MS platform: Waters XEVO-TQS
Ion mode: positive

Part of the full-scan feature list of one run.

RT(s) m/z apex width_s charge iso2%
506 120.802 6.0e6 38 - -
509 754.602 8.7e6 190 - -
509 622.746 8.7e6 199 - -
509 797.807 8.5e6 244 - -
509 358.313 7.9e6 22 - -
509 121.122 6.9e6 76 - -
509 578.900 6.7e6 51 - -
509 561.937 6.6e6 70 - -
509 533.581 6.4e6 41 - -
509 652.190 6.3e6 38 - -
509 358.377 6.2e6 89 - -
509 445.629 6.0e6 54 - -
509 650.334 5.9e6 32 - -
512 562.321 8.3e6 114 - -
512 388.592 6.9e6 16 - -
512 672.353 6.5e6 28 - -
512 754.858 6.4e6 54 - -
512 628.635 6.3e6 28 - -
512 579.348 5.9e6 44 - -
512 799.023 5.6e6 16 - -
516 578.836 7.6e6 120 - -
516 711.014 6.8e6 63 - -
516 579.220 6.5e6 82 - -
516 358.249 6.5e6 16 - -
516 652.062 6.4e6 47 - -
519 357.993 7.2e6 32 - -
519 150.509 6.4e6 28 - -
519 666.848 6.3e6 28 - -
519 666.976 6.1e6 57 - -
519 358.441 5.6e6 25 - -
519 755.243 5.6e6 41 - -
519 139.113 5.1e6 22 - -
522 622.875 7.5e6 63 - -
522 490.693 7.0e6 32 - -
522 628.315 6.7e6 76 - -
522 496.262 6.2e6 38 - -
522 606.552 6.1e6 28 - -
522 535.117 5.2e6 28 - -
525 446.525 9.2e6 152 - -
525 534.669 9.2e6 199 - -
525 518.218 8.4e6 89 - -
525 563.986 7.8e6 41 - -
525 239.818 7.5e6 41 - -
525 562.578 7.4e6 25 - -
525 579.092 7.0e6 66 - -
525 628.187 6.4e6 22 - -
525 534.925 6.4e6 54 - -
525 540.494 5.8e6 22 - -
525 606.168 5.8e6 35 - -
525 561.873 5.7e6 22 - -
528 540.238 8.4e6 130 - -
528 540.174 8.0e6 101 - -
528 841.971 5.7e6 25 - -
528 710.950 5.5e6 19 - -
528 842.163 5.0e6 22 - -
531 710.630 9.5e6 275 - -
531 710.758 9.3e6 139 - -
531 584.597 7.3e6 79 - -
531 120.930 7.0e6 22 - -
531 563.922 6.4e6 22 - -
531 518.410 6.1e6 44 - -
531 535.053 5.9e6 19 - -
531 628.507 5.7e6 32 - -
535 445.693 9.1e6 187 - -
535 651.870 6.6e6 19 - -
535 534.861 6.3e6 54 - -
535 799.279 5.5e6 35 - -
538 474.306 6.6e6 38 - -
538 358.057 5.8e6 16 - -
538 711.142 5.8e6 82 - -
541 579.156 7.3e6 35 - -
541 562.065 6.0e6 16 - -
550 610.265 9.7e6 13 - -
550 460.031 7.7e6 28 - -
554 459.903 7.8e6 13 - -
563 516.810 9.1e6 22 - -
569 750.826 8.5e6 237 - -
579 569.811 8.5e6 16 - -
592 709.733 9.7e6 38 - -
601 782.829 9.8e6 16 - -
601 686.627 8.9e6 25 - -
607 781.933 9.8e6 19 - -
607 686.755 9.1e6 35 - -
611 577.812 9.6e6 28 - -
630 621.978 9.3e6 85 - -
630 832.306 9.2e6 47 - -
633 533.965 9.7e6 25 - -
633 490.117 9.5e6 60 - -
633 490.245 9.3e6 28 - -
642 832.370 9.7e6 19 - -
642 666.080 8.9e6 25 - -
655 536.717 9.3e6 54 - -
658 686.947 9.0e6 25 - -
658 750.826 8.5e6 25 - -
661 536.909 9.9e6 41 - -
661 569.875 9.9e6 130 - -
664 488.709 9.8e6 22 - -
664 710.310 9.8e6 47 - -
664 430.457 9.5e6 47 - -
664 430.009 8.3e6 25 - -
668 577.812 9.6e6 35 - -
668 760.491 9.4e6 32 - -
680 831.602 9.3e6 76 - -
686 832.370 9.3e6 28 - -
693 832.050 9.6e6 66 - -
696 832.178 9.6e6 66 - -
696 832.114 9.4e6 79 - -
696 832.434 9.2e6 25 - -
696 666.144 8.9e6 28 - -
699 91.095 9.9e6 54 - -
699 430.137 8.8e6 123 - -
699 362.922 8.6e6 104 - -
699 833.010 8.5e6 28 - -
699 710.310 8.3e6 13 - -
699 335.268 8.3e6 47 - -
702 622.106 8.6e6 25 - -
705 832.882 9.6e6 38 - -
705 709.990 9.0e6 19 - -
705 536.845 8.8e6 70 - -
712 832.242 9.4e6 79 - -
712 578.260 9.1e6 38 - -
712 710.054 8.1e6 35 - -
715 686.563 9.6e6 63 - -
715 686.627 9.4e6 32 - -
718 388.912 9.2e6 161 - -
718 430.073 9.0e6 25 - -
721 389.361 9.7e6 171 - -
721 686.819 9.6e6 92 - -
721 408.245 9.1e6 22 - -
721 686.947 9.1e6 190 - -
721 570.899 9.1e6 120 - -
721 536.909 8.9e6 32 - -
721 750.890 8.8e6 92 - -
721 536.973 8.7e6 25 - -
724 537.101 8.5e6 25 - -
734 751.082 9.1e6 73 - -
734 488.709 8.5e6 28 - -
737 389.104 9.9e6 158 - -
737 389.425 9.5e6 51 - -
737 388.976 8.5e6 22 - -
740 751.018 9.7e6 92 - -
740 750.954 9.6e6 79 - -
740 751.210 8.6e6 41 - -
740 363.114 7.7e6 22 - -
743 389.489 8.9e6 51 - -
747 401.779 9.8e6 101 - -
747 429.945 8.0e6 22 - -
750 325.857 9.3e6 51 - -
750 750.634 7.9e6 28 - -
753 430.073 8.5e6 54 - -
753 430.009 7.5e6 25 - -
756 430.329 9.5e6 60 - -
756 408.181 8.4e6 28 - -
769 687.203 8.9e6 38 - -
769 750.698 8.8e6 60 - -
769 609.369 8.3e6 28 - -
772 542.606 9.7e6 70 - -
772 571.091 8.1e6 38 - -
772 430.457 7.5e6 41 - -
775 389.169 9.5e6 184 - -
778 363.435 7.7e6 73 - -
778 389.489 7.6e6 16 - -
781 334.884 9.7e6 120 - -
781 571.347 9.4e6 44 - -
781 759.659 8.7e6 82 - -
781 388.848 8.6e6 155 - -
785 760.043 8.4e6 108 - -
788 759.915 8.5e6 85 - -
788 335.396 7.8e6 28 - -
791 759.787 8.2e6 13 - -
791 760.235 7.5e6 38 - -
791 751.146 6.9e6 16 - -
794 363.179 8.1e6 41 - -
797 91.031 8.4e6 25 - -
797 686.691 8.1e6 25 - -
800 687.139 9.6e6 101 - -
804 759.403 9.6e6 51 - -
804 267.794 9.3e6 89 - -
804 609.369 8.2e6 28 - -
804 325.857 8.0e6 70 - -
807 569.875 8.4e6 28 - -
810 335.076 7.7e6 44 - -
816 759.787 9.6e6 47 - -
816 389.233 9.4e6 95 - -
816 759.531 8.4e6 73 - -
816 430.329 8.1e6 41 - -
816 683.362 7.9e6 28 - -
816 430.073 7.9e6 25 - -
823 331.555 9.3e6 38 - -
826 686.691 8.9e6 19 - -
826 687.203 7.3e6 22 - -
829 686.883 8.9e6 73 - -
829 571.219 8.3e6 28 - -
829 305.692 8.0e6 28 - -
832 686.627 8.3e6 22 - -
838 408.373 8.3e6 38 - -
838 198.909 7.9e6 44 - -
838 571.155 7.9e6 32 - -
842 430.457 8.3e6 47 - -
842 123.939 7.9e6 16 - -
845 401.779 9.0e6 47 - -
845 389.425 8.0e6 63 - -
848 335.332 9.1e6 51 - -
848 430.073 8.4e6 25 - -
851 138.728 8.8e6 66 - -
854 542.670 8.6e6 79 - -
854 687.075 8.5e6 73 - -
854 363.371 7.4e6 28 - -
864 759.275 8.8e6 57 - -
864 570.899 8.3e6 51 - -
864 389.553 7.6e6 25 - -
864 759.467 7.3e6 22 - -
867 571.475 9.2e6 22 - -
867 759.595 8.3e6 32 - -
870 138.664 8.6e6 35 - -
873 98.138 7.7e6 22 - -
876 157.551 8.5e6 25 - -
